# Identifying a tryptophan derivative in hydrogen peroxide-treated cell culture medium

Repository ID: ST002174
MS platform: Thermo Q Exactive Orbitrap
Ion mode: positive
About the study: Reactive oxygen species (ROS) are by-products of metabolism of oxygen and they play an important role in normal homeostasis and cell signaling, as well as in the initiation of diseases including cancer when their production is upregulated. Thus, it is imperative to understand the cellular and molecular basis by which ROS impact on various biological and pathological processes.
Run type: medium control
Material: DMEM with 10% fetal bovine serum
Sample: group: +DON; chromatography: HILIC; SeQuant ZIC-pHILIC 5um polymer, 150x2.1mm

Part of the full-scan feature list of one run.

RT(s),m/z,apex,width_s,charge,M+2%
1434,181.9385,5.2e4,25,1,34
1437,124.0413,8.8e4,27,-,-
1441,139.0500,6.2e4,35,-,-
1449,128.9799,5.6e4,21,-,-
1452,78.9563,3.3e4,38,-,-
1454,128.9261,3.1e5,12,-,-
1454,102.1281,6.1e4,758,-,-
1456,600.2820,3.0e5,23,1,-
1456,582.2713,2.9e5,29,1,-
1456,140.9712,2.1e5,14,-,-
1456,144.9272,1.9e5,16,-,-
1456,130.9665,1.4e5,462,-,-
1456,162.9288,1.2e5,103,-,-
1456,120.9724,1.2e5,243,-,-
1456,203.9549,6.4e4,16,-,-
1456,132.9647,6.4e4,164,-,-
1456,136.9495,5.3e4,9,-,-
1457,202.9210,2.2e5,71,-,-
1457,186.9436,2.0e5,72,1,-
1457,166.9744,7.6e4,25,-,-
1457,296.0504,6.0e4,16,-,-
1457,250.8907,5.7e4,9,-,-
1457,250.9322,5.3e4,9,-,-
1457,164.9295,4.9e4,11,-,-
1457,215.2225,4.0e4,89,-,-
1457,226.9038,3.9e4,8,-,-
1457,74.0853,3.2e4,52,-,-
1459,256.0580,1.3e5,15,-,-
1459,180.9633,1.2e5,13,-,-
1459,484.8937,1.2e5,23,-,-
1459,206.9425,8.0e4,13,-,-
1459,204.9124,6.5e4,68,-,-
1459,286.9271,6.4e4,14,-,-
1459,378.8779,6.1e4,14,-,-
1459,252.9148,6.0e4,11,-,-
1459,308.8845,5.9e4,14,-,-
1459,270.8838,5.3e4,38,-,-
1462,312.9064,8.0e4,20,-,-
1462,374.8564,7.3e4,18,-,-
1462,319.8946,4.8e4,14,-,-
1462,256.1072,3.9e4,128,-,-
1464,212.0321,2.8e5,52,-,-
1464,347.6705,5.8e4,13,-,-
1464,461.6278,5.4e4,10,-,-
1464,184.9194,3.6e4,15,-,-
1466,580.8659,9.8e4,34,-,-
1466,129.0558,9.2e4,25,-,-
1466,129.1300,8.8e4,37,-,-
1466,371.8808,6.4e4,15,-,-
1466,186.9377,6.3e4,17,-,-
1466,176.0912,4.0e4,10,-,-
1466,356.8961,3.8e4,15,-,-
1468,404.8854,2.5e5,36,-,-
1468,506.8726,2.4e5,38,-,-
1468,625.8003,1.7e5,32,-,-
1468,991.7582,7.5e4,27,-,-
1468,647.7827,6.4e4,16,-,-
1468,157.0827,6.0e4,16,-,-
1470,528.8547,3.7e5,35,-,-
1470,128.9250,3.1e5,27,-,-
1470,591.3566,2.5e5,33,2,-
1470,129.0341,2.5e5,25,-,-
1470,916.2940,2.0e5,32,-,-
1470,677.8130,1.9e5,25,-,-
1470,234.7205,1.5e5,27,-,-
1470,697.3203,1.3e5,30,2,-
1470,981.7373,1.1e5,28,-,-
1470,353.4289,7.3e4,14,-,-
1470,276.9393,6.8e4,43,-,-
1470,115.4048,6.5e4,14,-,-
1470,509.3474,6.4e4,12,-,-
1470,274.6604,6.3e4,27,-,-
1472,622.3568,2.4e5,35,-,-
1472,488.8676,2.3e5,34,-,-
1472,655.3292,2.0e5,21,-,-
1472,186.9560,1.1e5,12,-,-
1472,980.7672,9.3e4,23,-,-
1472,904.7777,9.0e4,37,-,-
1472,795.7369,8.9e4,16,-,-
1472,781.8034,8.5e4,30,-,-
1472,226.1947,7.6e4,33,-,-
1472,128.9733,6.6e4,43,-,-
1472,526.6603,6.4e4,34,-,-
1472,279.2516,6.3e4,14,-,-
1472,568.8725,6.3e4,19,-,-
1472,128.8512,6.1e4,12,-,-
1472,129.3598,6.1e4,38,-,-
1472,446.6738,5.7e4,28,-,-
1472,128.9872,5.2e4,41,-,-
1472,252.0246,4.9e4,24,-,-
1474,539.8453,3.0e5,34,-,-
1474,274.8255,2.9e5,31,3,-
1474,917.7651,2.9e5,22,-,-
1474,645.8095,2.6e5,30,-,-
1474,812.3031,2.6e5,28,2,-
1474,296.8235,1.8e5,42,-,-
1474,950.7376,1.7e5,28,-,-
1474,340.7652,1.4e5,27,-,-
1474,837.7284,1.2e5,27,-,-
1474,453.8904,8.7e4,25,-,-
